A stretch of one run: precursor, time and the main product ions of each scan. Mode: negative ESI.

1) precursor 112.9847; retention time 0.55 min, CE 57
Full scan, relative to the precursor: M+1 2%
# Mass	Relative intensity
68.9948	100
112.9848	4

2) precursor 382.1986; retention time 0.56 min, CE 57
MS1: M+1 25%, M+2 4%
# Mass	Relative intensity
101.9506	24
116.0709	36
213.1237	33
382.1993	100

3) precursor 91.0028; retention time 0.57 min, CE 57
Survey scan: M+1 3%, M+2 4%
# Mass	Relative intensity
51.1710	100
66.0485	97

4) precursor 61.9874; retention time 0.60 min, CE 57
# Mass	Relative intensity
58.4315	1
61.9874	100

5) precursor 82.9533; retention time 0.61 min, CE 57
# Mass	Relative intensity
66.9582	13
82.9532	100

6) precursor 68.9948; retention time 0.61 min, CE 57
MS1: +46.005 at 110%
# Mass	Relative intensity
68.2135	3
68.9948	100

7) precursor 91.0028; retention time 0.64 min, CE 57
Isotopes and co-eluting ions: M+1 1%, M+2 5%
# Mass	Relative intensity
65.9983	100
83.1656	84

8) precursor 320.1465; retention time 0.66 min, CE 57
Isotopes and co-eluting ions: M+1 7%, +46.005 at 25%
# Mass	Relative intensity
59.2252	5
61.9874	100
102.8259	5
204.1704	7
257.1504	9

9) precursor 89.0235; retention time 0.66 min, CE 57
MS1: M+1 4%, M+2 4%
# Mass	Relative intensity
61.7539	8
89.0235	100

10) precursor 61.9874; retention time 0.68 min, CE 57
# Mass	Relative intensity
61.9874	100

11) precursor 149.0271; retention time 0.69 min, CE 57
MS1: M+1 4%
# Mass	Relative intensity
60.3224	91
61.2710	100
91.5346	86
93.6605	88
99.6558	97

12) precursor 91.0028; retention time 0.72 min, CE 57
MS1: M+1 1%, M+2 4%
# Mass	Relative intensity
75.8157	84
84.0036	100

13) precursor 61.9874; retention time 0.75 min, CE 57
# Mass	Relative intensity
61.9874	100

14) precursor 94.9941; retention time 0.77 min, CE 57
# Mass	Relative intensity
50.4514	9
59.5559	8
91.2823	9
91.7893	9
94.9943	100

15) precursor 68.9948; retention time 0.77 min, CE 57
# Mass	Relative intensity
51.8472	3
64.9795	3
68.9949	100

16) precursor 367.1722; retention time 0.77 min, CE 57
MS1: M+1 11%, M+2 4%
# Mass	Relative intensity
61.4396	36
80.2092	34
97.8473	38
115.9225	36
183.0818	100
209.3892	40
312.5441	47

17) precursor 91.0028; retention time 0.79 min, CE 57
# Mass	Relative intensity
56.2529	100

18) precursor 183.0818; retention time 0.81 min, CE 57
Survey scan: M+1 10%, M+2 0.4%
# Mass	Relative intensity
64.6053	2
139.0918	95
179.4286	2
183.0818	100

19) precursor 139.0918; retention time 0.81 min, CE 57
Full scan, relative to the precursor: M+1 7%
# Mass	Relative intensity
79.5415	11
93.3721	11
102.2350	11
107.9852	12
111.0085	20
124.3775	12
139.0918	100

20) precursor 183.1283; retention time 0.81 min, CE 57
# Mass	Relative intensity
136.0699	2
139.0917	100
139.1172	2

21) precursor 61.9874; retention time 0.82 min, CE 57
# Mass	Relative intensity
61.9874	100

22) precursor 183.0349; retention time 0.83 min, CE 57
# Mass	Relative intensity
118.8508	2
139.0917	100
139.1212	2

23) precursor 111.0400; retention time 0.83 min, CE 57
# Mass	Relative intensity
61.5153	92
92.2170	89
98.8794	100

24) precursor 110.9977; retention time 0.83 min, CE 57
# Mass	Relative intensity
61.6347	92
61.7354	85
85.4403	100

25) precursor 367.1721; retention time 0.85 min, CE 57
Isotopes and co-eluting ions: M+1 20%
# Mass	Relative intensity
50.8692	46
90.9974	50
91.6232	53
100.1823	48
132.6080	55
150.6226	54
166.8718	54
183.0816	100
302.5615	59

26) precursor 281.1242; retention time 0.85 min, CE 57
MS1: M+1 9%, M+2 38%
# Mass	Relative intensity
52.9955	100
67.9972	89
106.0137	87

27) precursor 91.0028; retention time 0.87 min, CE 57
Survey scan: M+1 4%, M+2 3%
# Mass	Relative intensity
56.2437	71
76.9188	100
82.8617	80

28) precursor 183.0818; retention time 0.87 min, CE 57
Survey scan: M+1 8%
# Mass	Relative intensity
71.0916	2
139.0918	81
148.1146	2
183.0818	100

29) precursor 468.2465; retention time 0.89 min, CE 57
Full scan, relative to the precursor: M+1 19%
# Mass	Relative intensity
57.0861	71
88.0021	70
93.4369	67
152.6623	86
206.7508	79
373.0393	100

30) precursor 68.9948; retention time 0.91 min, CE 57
# Mass	Relative intensity
54.1252	3
55.1254	3
55.1608	3
68.9948	100

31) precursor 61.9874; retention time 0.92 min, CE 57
# Mass	Relative intensity
51.2134	1
61.9874	100

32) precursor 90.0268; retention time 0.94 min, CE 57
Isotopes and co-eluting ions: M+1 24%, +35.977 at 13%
# Mass	Relative intensity
57.3199	3
58.3747	3
64.4675	3
90.0269	100

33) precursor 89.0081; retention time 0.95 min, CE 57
# Mass	Relative intensity
71.0129	100
74.8036	87
78.6036	89
87.0080	100

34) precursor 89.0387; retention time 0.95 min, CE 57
# Mass	Relative intensity
71.0129	100
87.0078	69

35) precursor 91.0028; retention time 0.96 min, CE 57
# Mass	Relative intensity
59.5559	93
63.6244	95
66.8014	100

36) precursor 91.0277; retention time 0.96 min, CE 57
# Mass	Relative intensity
50.5857	6
51.8205	6
53.6074	5
53.9319	6
61.1471	5
62.0523	6
66.5560	5
77.6486	6
91.0277	100

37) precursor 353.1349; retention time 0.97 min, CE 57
# Mass	Relative intensity
54.8554	9
75.1112	11
78.6061	9
80.1576	11
84.0084	10
86.1275	10
89.0235	100
91.2698	9
96.7743	9
164.5514	9
168.8307	9
174.6668	10
201.2681	10

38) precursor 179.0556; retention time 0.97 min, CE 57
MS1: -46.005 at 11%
# Mass	Relative intensity
80.9643	100
85.9499	57
146.4240	55

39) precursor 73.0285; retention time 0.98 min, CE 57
# Mass	Relative intensity
67.6199	1
69.7655	1
73.0286	100

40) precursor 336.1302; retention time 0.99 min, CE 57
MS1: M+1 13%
# Mass	Relative intensity
73.0285	54
80.2689	43
117.0188	100
274.3064	38

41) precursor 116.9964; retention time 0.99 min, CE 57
# Mass	Relative intensity
73.0286	100
99.0079	10

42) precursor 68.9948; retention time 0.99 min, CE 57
# Mass	Relative intensity
63.4508	2
63.6143	3
64.7708	3
68.9948	100

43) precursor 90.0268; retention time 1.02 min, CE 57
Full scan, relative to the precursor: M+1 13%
# Mass	Relative intensity
52.1561	4
58.1346	4
82.4689	5
88.3049	4
90.0269	100

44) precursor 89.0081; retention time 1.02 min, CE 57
# Mass	Relative intensity
54.3690	100
65.7118	82
66.5154	100
78.0625	93

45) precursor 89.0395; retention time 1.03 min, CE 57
# Mass	Relative intensity
55.0391	55
71.0130	100
84.0001	69

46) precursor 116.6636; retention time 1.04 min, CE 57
# Mass	Relative intensity
73.0284	100
74.0222	70
76.9854	79
88.9536	62

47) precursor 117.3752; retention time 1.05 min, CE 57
# Mass	Relative intensity
73.0286	100
99.0079	12

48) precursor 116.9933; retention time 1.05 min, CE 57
# Mass	Relative intensity
73.0286	100
99.0079	11

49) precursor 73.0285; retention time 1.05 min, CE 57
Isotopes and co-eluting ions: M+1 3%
# Mass	Relative intensity
61.9550	1
71.1079	1
73.0286	100

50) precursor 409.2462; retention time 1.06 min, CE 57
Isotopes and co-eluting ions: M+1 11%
# Mass	Relative intensity
115.9187	15
205.7579	16
213.1234	38
409.2427	100

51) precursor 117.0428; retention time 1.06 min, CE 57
# Mass	Relative intensity
73.0286	100
99.0078	10

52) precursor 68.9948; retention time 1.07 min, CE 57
# Mass	Relative intensity
57.5296	4
58.6534	4
59.4371	4
59.8613	5
66.2990	5
66.8292	4
68.9948	100

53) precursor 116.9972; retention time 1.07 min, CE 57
# Mass	Relative intensity
73.0286	100
99.0079	11

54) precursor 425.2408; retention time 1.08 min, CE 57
# Mass	Relative intensity
127.8361	12
149.1438	12
213.1243	22
365.9734	12
425.2432	100

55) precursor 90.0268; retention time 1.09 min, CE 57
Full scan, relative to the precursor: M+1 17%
# Mass	Relative intensity
53.9841	8
68.3177	7
75.8103	8
87.1187	8
90.0268	100

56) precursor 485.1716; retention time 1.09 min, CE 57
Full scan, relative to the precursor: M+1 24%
# Mass	Relative intensity
88.5857	86
89.5574	93
126.2223	93
204.2181	100

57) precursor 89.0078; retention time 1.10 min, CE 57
# Mass	Relative intensity
71.0130	100
87.0078	61

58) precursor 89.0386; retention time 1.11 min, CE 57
# Mass	Relative intensity
50.8617	70
51.6810	77
55.3253	66
56.8930	71
71.0130	100
71.3976	71
71.7911	78

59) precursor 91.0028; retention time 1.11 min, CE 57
# Mass	Relative intensity
73.7303	100

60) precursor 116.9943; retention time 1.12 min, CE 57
# Mass	Relative intensity
73.0286	100
99.0078	11
99.0244	2

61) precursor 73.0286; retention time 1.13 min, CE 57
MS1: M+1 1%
# Mass	Relative intensity
53.6599	2
54.3508	2
66.3449	2
73.0286	100

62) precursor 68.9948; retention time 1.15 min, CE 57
# Mass	Relative intensity
50.9201	3
54.4238	4
56.5591	3
56.7135	4
57.2195	4
57.2477	4
60.6760	4
61.0325	4
64.0183	3
64.1276	3
64.9282	3
65.8902	4
66.5673	4
68.9949	100

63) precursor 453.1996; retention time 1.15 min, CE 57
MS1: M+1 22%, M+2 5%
# Mass	Relative intensity
60.1864	100
87.5621	93
133.3984	91

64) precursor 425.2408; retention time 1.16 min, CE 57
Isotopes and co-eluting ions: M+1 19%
# Mass	Relative intensity
55.0165	38
61.0825	34
213.1248	47
327.3451	35
425.2406	100

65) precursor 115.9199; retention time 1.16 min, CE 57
# Mass	Relative intensity
51.5969	8
57.8419	7
59.7559	9
81.2241	9
82.7275	9
99.9249	90
106.6357	8
115.9198	100

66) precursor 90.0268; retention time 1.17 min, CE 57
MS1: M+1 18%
# Mass	Relative intensity
82.5182	17
90.0269	100

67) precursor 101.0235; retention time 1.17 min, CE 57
# Mass	Relative intensity
63.2948	95
65.5833	85
84.8092	100

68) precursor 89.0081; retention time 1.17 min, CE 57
# Mass	Relative intensity
51.2420	50
53.8247	51
60.3752	67
61.6701	52
65.0100	50
71.0130	100

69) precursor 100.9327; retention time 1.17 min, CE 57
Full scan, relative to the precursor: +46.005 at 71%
# Mass	Relative intensity
53.0790	53
65.9941	49
68.0855	46
84.0023	57
100.9325	100

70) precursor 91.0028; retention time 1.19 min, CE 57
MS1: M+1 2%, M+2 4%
# Mass	Relative intensity
54.0863	85
58.9890	95
65.1595	100
71.0324	89
72.8193	97

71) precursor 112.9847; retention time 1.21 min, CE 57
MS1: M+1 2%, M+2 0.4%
# Mass	Relative intensity
68.9948	100
112.9852	3

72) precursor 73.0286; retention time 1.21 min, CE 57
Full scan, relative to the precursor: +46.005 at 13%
# Mass	Relative intensity
66.6382	9
73.0286	100

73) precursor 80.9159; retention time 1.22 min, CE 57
# Mass	Relative intensity
80.9159	100

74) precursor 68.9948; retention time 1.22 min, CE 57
# Mass	Relative intensity
67.0789	5
68.9948	100

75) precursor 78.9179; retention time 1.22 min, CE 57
# Mass	Relative intensity
63.9437	1
63.9611	1
78.9180	100

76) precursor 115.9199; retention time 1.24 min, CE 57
# Mass	Relative intensity
98.0235	9
99.9248	71
108.9136	7
115.9199	100

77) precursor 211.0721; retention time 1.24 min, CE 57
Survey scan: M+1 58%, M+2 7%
# Mass	Relative intensity
80.9158	42
82.9599	73
115.0490	20
123.0559	30
123.0669	21
139.0503	37
151.0509	25
167.0816	75
193.0614	23
211.0726	100

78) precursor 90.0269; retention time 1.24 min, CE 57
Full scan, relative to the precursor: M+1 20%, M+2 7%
# Mass	Relative intensity
56.1931	21
61.3671	26
90.0265	100

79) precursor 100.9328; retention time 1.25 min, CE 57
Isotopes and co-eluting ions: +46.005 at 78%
# Mass	Relative intensity
67.8800	51
98.8864	52
100.9330	100

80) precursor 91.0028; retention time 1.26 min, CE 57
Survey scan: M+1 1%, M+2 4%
# Mass	Relative intensity
54.9915	85
58.9242	100
66.1603	97

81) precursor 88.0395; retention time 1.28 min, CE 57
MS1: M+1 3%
# Mass	Relative intensity
59.7062	9
88.0396	100

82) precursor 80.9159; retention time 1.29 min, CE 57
# Mass	Relative intensity
80.9159	100

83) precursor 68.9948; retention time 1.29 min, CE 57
# Mass	Relative intensity
68.9948	100

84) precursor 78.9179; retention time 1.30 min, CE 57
# Mass	Relative intensity
78.9180	100

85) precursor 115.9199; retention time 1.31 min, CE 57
# Mass	Relative intensity
53.9095	7
99.9248	85
115.9198	100

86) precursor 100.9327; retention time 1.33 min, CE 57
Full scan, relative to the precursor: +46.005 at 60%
# Mass	Relative intensity
50.0483	48
56.1432	50
63.2584	49
64.5241	48
79.6976	55
100.9327	100

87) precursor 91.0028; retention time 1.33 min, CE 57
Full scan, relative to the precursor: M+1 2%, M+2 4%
# Mass	Relative intensity
85.4882	94
89.3764	100

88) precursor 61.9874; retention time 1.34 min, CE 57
# Mass	Relative intensity
60.9264	2
61.9874	100

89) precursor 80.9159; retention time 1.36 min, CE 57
# Mass	Relative intensity
80.9159	100

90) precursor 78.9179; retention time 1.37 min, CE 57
# Mass	Relative intensity
78.9180	100

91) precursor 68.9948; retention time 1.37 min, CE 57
# Mass	Relative intensity
61.9673	4
68.9948	100

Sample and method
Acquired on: Thermo Q Exactive HF hybrid Orbitrap
Preparation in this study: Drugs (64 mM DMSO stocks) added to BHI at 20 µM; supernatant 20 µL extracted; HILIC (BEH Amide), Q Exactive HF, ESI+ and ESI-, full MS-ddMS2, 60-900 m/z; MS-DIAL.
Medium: Brain Heart Infusion
Run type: medium control
Dose: 20 µM
Treatment: Lobelinehydrochloride
Material: bacterial growth medium
Project: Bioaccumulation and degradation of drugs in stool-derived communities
